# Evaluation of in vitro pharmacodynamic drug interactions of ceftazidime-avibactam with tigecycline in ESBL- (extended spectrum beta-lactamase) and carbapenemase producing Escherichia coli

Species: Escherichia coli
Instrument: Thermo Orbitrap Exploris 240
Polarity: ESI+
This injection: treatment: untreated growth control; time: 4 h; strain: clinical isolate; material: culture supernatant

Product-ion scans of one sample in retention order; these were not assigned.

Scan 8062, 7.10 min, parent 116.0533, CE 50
70.0650:999

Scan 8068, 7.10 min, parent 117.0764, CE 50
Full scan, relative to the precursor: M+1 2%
71.0683:999 70.0650:281 117.0741:249 72.0805:12

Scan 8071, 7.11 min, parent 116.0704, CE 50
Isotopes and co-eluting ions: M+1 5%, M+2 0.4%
70.0651:999 116.0706:223

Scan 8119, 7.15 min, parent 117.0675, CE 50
71.0683:999 70.0650:277 72.0806:11

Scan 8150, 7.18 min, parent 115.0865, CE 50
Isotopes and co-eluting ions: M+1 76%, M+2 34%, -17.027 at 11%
70.0650:999 115.0864:53 97.0759:18

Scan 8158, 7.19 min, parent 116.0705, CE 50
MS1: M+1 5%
70.0650:999 116.0705:223

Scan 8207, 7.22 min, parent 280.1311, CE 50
70.0650:999 71.0683:361

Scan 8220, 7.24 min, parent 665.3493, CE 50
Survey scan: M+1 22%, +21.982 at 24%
70.0650:999 187.1076:310 88.0949:164 166.0908:159

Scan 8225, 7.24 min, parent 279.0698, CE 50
70.0650:999

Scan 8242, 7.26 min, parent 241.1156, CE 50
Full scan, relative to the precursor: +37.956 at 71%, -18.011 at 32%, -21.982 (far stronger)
241.1176:999 70.0651:813 72.0807:760 128.0316:462 82.0653:405 86.0961:355 202.2475:265 182.1406:254 223.1100:244

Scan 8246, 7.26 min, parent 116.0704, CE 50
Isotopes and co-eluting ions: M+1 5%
70.0650:999 116.0705:224

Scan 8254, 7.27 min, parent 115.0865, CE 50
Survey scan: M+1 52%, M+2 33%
70.0650:999 115.0865:48 97.0761:16

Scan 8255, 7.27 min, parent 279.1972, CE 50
70.0650:999 228.4172:46

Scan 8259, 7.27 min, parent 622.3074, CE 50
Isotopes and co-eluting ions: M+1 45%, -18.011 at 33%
70.0650:999 228.4030:814 228.4337:765 293.4266:288 366.4889:283 177.8354:270 92.2551:270 111.4427:269 198.7248:261

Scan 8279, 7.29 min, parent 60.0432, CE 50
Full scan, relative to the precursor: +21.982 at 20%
60.0443:999 43.0178:357 42.0337:211 42.5431:29 48.4361:26

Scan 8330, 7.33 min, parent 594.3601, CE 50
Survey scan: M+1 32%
70.0650:999 110.0715:446 127.0870:316 217.0216:299 95.1102:279 102.0534:271 225.9062:269

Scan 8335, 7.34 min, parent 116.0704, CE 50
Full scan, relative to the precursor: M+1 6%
70.0650:999 116.0705:215

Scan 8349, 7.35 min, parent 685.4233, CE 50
187.1078:999 127.0867:819 72.0808:617 244.1285:512 539.4887:437 143.1177:425 330.3733:411 206.9271:395

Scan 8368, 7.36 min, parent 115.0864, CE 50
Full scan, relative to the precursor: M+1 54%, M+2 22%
70.0650:999 115.0861:47 97.0762:17

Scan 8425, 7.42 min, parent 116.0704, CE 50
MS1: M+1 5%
70.0650:999 116.0705:216

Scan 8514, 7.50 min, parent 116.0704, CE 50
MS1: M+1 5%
70.0650:999 116.0704:217

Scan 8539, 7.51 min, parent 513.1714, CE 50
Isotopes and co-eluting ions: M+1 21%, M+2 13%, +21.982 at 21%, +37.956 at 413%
228.4305:999 228.3992:708 295.0473:378 226.4342:306 171.2895:300 70.0648:256 208.4781:254

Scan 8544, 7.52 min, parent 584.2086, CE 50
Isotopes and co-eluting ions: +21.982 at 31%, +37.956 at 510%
228.4261:999 228.4002:378 291.1486:351 473.6096:345 76.0919:331 95.5870:307 72.6072:298 110.4305:295

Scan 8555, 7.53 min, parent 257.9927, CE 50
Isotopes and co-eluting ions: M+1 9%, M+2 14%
70.0651:999 257.9922:720 71.0686:399 98.0965:399 219.9370:367 75.9445:362 110.1466:313

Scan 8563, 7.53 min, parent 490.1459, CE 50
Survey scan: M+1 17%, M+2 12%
490.1450:999 263.0203:156 70.0650:133 245.0131:100 373.8582:96 420.2327:91 241.9768:89 80.0403:84

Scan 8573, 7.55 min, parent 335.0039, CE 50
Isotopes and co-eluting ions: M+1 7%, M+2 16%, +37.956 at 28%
228.4054:999 205.9619:401 228.4362:370 95.0152:253 200.6177:241 50.6223:217 70.0649:215 193.6917:199

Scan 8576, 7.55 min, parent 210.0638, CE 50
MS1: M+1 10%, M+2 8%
92.1377:999 64.1580:953 75.7258:931 56.1532:885 113.4161:844

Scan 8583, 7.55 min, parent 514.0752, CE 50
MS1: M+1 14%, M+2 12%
295.0471:999 146.1464:503 347.0858:500 79.9279:423

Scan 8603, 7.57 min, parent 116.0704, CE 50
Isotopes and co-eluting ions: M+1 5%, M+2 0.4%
70.0650:999 116.0705:228

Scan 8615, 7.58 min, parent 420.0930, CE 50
228.4257:999 228.3949:210 291.0514:165 67.1702:126 61.7949:120 68.3762:120 78.6850:104

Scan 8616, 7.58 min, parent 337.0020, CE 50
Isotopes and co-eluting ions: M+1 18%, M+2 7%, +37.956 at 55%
217.0594:999 83.1095:899 234.2768:899 67.8869:850

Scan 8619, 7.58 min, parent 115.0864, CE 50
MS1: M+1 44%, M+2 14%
70.0650:999 115.0865:71 97.0760:24 61.0127:12

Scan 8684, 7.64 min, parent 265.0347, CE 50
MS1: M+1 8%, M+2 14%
120.0807:999 72.0807:658 70.0652:100 81.0963:83

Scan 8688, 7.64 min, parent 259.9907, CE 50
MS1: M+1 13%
84.0809:999 228.4201:956 93.9286:261 172.9161:243 177.4411:243 57.4992:216

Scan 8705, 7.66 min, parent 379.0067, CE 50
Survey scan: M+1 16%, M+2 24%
228.4029:999 228.4377:662 273.5974:497 228.4465:461 95.7884:412 72.6426:404 56.5282:368 129.2914:357 59.2768:332

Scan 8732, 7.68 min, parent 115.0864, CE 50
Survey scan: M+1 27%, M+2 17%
70.0650:999 115.0863:77 97.0760:14 82.4779:13 72.1814:11

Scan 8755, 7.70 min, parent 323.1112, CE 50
228.4074:999 52.8107:175 53.4704:156 101.5989:153 70.9487:150 166.3090:149 55.6017:145 55.4252:143 66.6284:143 98.5551:135 53.8292:122

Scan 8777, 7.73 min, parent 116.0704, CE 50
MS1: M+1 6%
70.0650:999 116.0705:230

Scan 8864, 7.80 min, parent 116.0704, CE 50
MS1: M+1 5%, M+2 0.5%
70.0651:999 116.0706:222

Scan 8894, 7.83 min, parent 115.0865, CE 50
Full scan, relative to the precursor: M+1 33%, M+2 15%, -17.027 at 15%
70.0651:999 115.0867:70 97.0761:27 73.0322:11

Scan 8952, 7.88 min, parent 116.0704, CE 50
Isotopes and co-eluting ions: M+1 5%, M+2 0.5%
70.0650:999 116.0705:227

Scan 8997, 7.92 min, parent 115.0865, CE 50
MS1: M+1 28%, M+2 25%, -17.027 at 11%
70.0650:999 115.0864:75 97.0759:18 61.0662:13

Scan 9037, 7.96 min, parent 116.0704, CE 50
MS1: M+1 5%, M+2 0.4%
70.0650:999 116.0705:223

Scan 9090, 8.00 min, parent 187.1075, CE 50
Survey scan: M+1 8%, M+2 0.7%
70.0650:999 187.1076:37

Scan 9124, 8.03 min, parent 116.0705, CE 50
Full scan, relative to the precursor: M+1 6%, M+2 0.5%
70.0651:999 116.0706:220

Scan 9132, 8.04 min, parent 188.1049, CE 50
70.0650:999 71.0683:888

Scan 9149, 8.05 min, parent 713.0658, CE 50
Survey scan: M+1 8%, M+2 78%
228.4176:999 228.3909:73 156.2052:50 81.3812:46 76.4170:44

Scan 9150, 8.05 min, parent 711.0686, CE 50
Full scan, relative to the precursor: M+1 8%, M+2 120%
228.4245:999 657.9650:272 94.5518:261 342.7306:259 105.5009:237

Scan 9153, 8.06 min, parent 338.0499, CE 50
228.4102:999 90.0107:149 177.4312:131 119.7898:130 80.8517:128 143.7924:118 84.0807:117 72.4516:115

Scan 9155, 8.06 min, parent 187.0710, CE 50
70.0650:999

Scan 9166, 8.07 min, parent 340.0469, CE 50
110.0713:999 181.1341:885 70.0651:823 336.9434:819 173.9760:725 144.0079:630

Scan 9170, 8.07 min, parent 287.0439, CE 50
228.4054:999 228.4364:314 70.1753:166 50.5777:159 99.7115:151 73.2025:147 74.6761:146 159.0652:142 76.0025:140 69.7723:140 63.1814:138 67.1755:132 94.7197:132

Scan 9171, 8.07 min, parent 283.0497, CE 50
228.4064:999 228.4386:325 153.2356:141 139.5599:135 133.8700:135 120.6600:131 163.5065:121 122.3525:121 143.8397:120 53.1070:118 124.7545:113

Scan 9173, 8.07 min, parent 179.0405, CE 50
82.5294:999 86.4052:922 59.5779:920 173.0971:894 86.3055:871 88.7855:822

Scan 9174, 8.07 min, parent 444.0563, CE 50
228.4037:999 228.4596:607 95.0492:321 130.8816:307 113.4247:297 228.4975:290 134.0140:279

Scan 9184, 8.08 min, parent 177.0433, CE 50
73.0036:999 71.9319:978 138.0162:864 160.0299:812

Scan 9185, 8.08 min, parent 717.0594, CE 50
228.4321:999 228.4003:786 384.1145:254 103.4837:230 344.8707:226 117.6298:197 133.8723:190

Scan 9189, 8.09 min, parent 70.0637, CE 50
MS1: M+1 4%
70.0650:999 43.0542:11 68.0494:8

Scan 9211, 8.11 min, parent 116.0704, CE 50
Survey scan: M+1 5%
70.0650:999 116.0705:214

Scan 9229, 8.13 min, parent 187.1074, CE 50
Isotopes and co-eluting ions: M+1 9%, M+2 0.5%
70.0650:999 187.1075:40
